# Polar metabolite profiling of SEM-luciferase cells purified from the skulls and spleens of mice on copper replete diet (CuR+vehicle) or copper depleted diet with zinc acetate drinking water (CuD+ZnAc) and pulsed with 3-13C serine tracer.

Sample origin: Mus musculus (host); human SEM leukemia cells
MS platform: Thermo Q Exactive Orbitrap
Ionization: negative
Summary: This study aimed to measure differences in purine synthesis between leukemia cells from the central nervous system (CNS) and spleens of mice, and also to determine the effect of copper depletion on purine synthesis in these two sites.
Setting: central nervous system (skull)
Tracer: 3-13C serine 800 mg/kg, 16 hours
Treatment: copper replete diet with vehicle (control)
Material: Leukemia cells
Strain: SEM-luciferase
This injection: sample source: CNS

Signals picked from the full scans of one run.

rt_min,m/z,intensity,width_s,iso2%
10.46,282.021,1.3e7,14,-
10.48,78.959,1.0e7,14,-
10.50,565.051,6.0e7,14,6
10.50,101.025,6.6e6,6,-
10.52,261.949,4.9e7,18,8
10.54,175.025,6.8e7,8,-
10.54,402.997,6.3e7,16,3
10.54,133.015,1.3e7,14,-
10.54,323.030,4.8e6,16,-
10.62,362.052,4.0e7,14,3
10.62,134.048,8.0e6,12,-
10.62,105.020,5.6e6,37,-
10.63,241.013,8.7e6,13,-
10.69,153.997,1.0e8,12,-
10.69,106.996,2.6e7,20,-
10.69,140.012,1.1e7,7,-
10.69,175.036,1.0e7,13,-
10.69,101.025,6.7e6,14,-
10.71,175.025,7.0e7,12,-
10.71,132.031,1.1e7,14,-
10.71,129.020,8.4e6,30,-
10.79,135.030,5.9e7,22,-
10.81,118.999,8.4e6,5,-
10.83,140.012,9.7e6,17,-
10.88,175.025,6.4e7,15,-
10.90,118.999,1.3e7,10,1
10.94,101.025,6.5e6,16,-
10.96,106.996,2.7e7,17,-
11.04,402.013,2.3e7,15,3
11.04,184.986,5.6e6,17,-
11.04,133.015,5.1e6,15,-
11.10,153.997,1.2e8,31,-
11.10,101.025,6.1e6,15,-
11.14,94.981,1.0e7,10,-
11.15,175.025,6.5e7,13,-
11.17,94.981,9.3e6,8,-
11.17,267.037,5.3e6,16,-
11.19,88.988,4.5e7,5,-
11.19,165.041,1.8e7,7,-
11.23,134.048,5.6e6,10,-
11.25,209.031,1.2e7,17,-
11.31,88.988,1.0e8,6,1
11.31,175.025,6.4e7,8,-
11.31,307.013,7.9e6,13,3
11.33,220.940,8.6e6,12,2
11.33,371.540,5.5e6,14,-
11.35,88.988,1.1e8,12,1
11.39,134.048,5.4e6,68,-
11.41,101.025,5.4e6,7,-
11.42,96.970,8.1e6,15,-
11.48,409.045,5.2e6,14,-
11.50,305.070,7.4e6,13,-
11.50,101.025,5.8e6,7,-
11.52,611.149,1.6e7,13,10
11.54,402.997,1.7e7,14,3
11.54,129.020,6.3e6,22,-
11.56,482.963,8.6e7,14,4
11.56,88.988,2.1e7,7,-
11.58,175.025,4.7e7,6,-
11.60,96.960,2.7e7,14,-
11.60,194.928,1.2e7,9,-
11.60,155.993,7.1e6,69,-
11.62,153.997,1.8e8,16,-
11.67,123.009,5.1e6,13,-
11.69,154.015,2.9e7,13,-
11.69,442.019,2.4e7,15,4
11.69,216.016,1.1e7,13,-
11.69,198.004,7.2e6,21,-
11.71,88.988,6.6e6,13,-
11.75,175.025,4.2e7,17,-
11.75,110.991,6.0e6,25,-
11.81,96.970,6.1e6,7,-
11.81,197.976,5.0e6,27,-
11.83,173.010,1.6e7,10,-
11.83,129.020,1.2e7,30,-
11.85,110.991,1.9e7,6,-
11.85,111.009,1.6e7,7,-
11.89,458.904,4.8e6,51,-
11.91,191.020,2.4e8,19,2
11.91,155.993,3.5e7,9,-
11.91,481.979,2.4e7,15,4
11.91,152.990,2.3e7,20,-
11.91,197.980,1.1e7,19,-
11.91,197.997,1.0e7,22,-
11.91,338.990,9.6e6,20,-
11.91,198.987,7.5e6,22,-
11.91,363.036,6.7e6,13,-
11.93,168.984,6.3e6,20,-
11.93,153.990,5.3e6,14,-
11.94,110.991,2.4e7,9,-
11.94,111.009,1.8e7,9,-
11.94,136.995,1.2e7,21,-
11.94,98.490,4.9e6,17,-
11.96,153.997,9.2e8,22,5
11.96,106.996,2.5e8,20,5
11.96,123.999,1.2e8,19,5
11.96,139.994,7.9e6,20,-
11.96,154.997,5.9e6,17,-
11.96,200.986,5.4e6,24,-
11.98,122.991,1.5e7,20,21
11.98,197.978,1.2e7,24,-
11.98,135.987,5.7e6,21,-
11.98,151.994,5.5e6,23,-
12.00,175.025,4.1e7,9,-
12.00,138.986,7.3e6,21,-
12.00,125.007,5.1e6,21,-
12.02,197.987,1.5e9,22,5
12.02,154.004,5.3e6,23,-
12.02,108.004,5.2e6,23,-
12.04,213.982,2.9e7,37,-
12.18,129.020,1.7e7,19,-
12.22,462.069,1.0e7,13,-
12.25,230.530,9.6e6,13,-
12.35,116.983,9.4e6,6,-
12.39,111.009,5.2e6,12,-
12.45,175.025,4.0e7,34,-
12.51,198.005,7.4e6,112,-
12.54,94.981,9.9e6,138,-
12.56,116.983,2.3e7,22,1
12.56,521.985,2.2e7,15,5
12.56,216.016,8.0e6,27,2
12.70,175.025,3.8e7,5,-
12.70,229.959,5.4e6,27,-
12.72,153.997,4.5e7,9,-
12.72,101.025,5.0e6,33,-
12.72,96.970,4.8e6,10,-
12.78,175.025,3.7e7,11,-
12.86,153.997,3.4e7,6,-
12.86,189.005,1.2e7,14,2
12.93,153.997,3.5e7,48,-
12.93,347.027,1.7e7,19,-
13.15,106.996,8.4e6,22,-
13.23,175.025,4.1e7,44,-
13.27,127.004,7.0e6,23,-
13.34,106.996,6.7e6,13,-
13.56,302.053,5.8e7,14,2
13.56,159.528,8.7e6,13,-
13.58,320.064,1.4e8,14,2
13.58,240.052,1.0e7,14,1
13.58,216.052,7.7e6,13,-
13.65,106.996,6.6e6,16,-
13.69,175.025,2.8e7,5,-
13.77,153.997,2.5e7,14,-
13.79,145.099,5.7e6,19,-
13.85,175.025,3.5e7,14,-
13.98,106.996,5.8e6,14,-
14.06,153.997,2.5e7,22,-
14.06,347.027,5.6e6,19,-
14.08,175.025,3.5e7,22,-
14.10,106.996,6.0e6,31,-
14.31,173.105,1.3e7,22,-
14.39,175.025,3.1e7,8,-
14.39,153.997,2.5e7,21,-
14.51,175.025,2.9e7,13,-
14.60,213.982,1.4e7,23,5
14.74,153.997,2.3e7,11,-
14.78,175.025,3.0e7,11,-
14.90,175.025,2.8e7,35,-
14.90,106.996,5.4e6,26,-
15.25,106.996,4.8e6,9,-
15.35,410.962,9.7e7,23,8
15.37,153.997,2.5e7,39,-
15.48,94.981,9.5e6,152,-
15.60,175.025,2.4e7,26,-
15.60,106.996,4.9e6,19,-
15.92,175.025,2.9e7,11,-
16.19,175.025,2.1e7,15,-
16.27,153.997,1.8e7,15,-
16.48,175.025,2.2e7,51,-
16.64,153.997,1.8e7,52,-
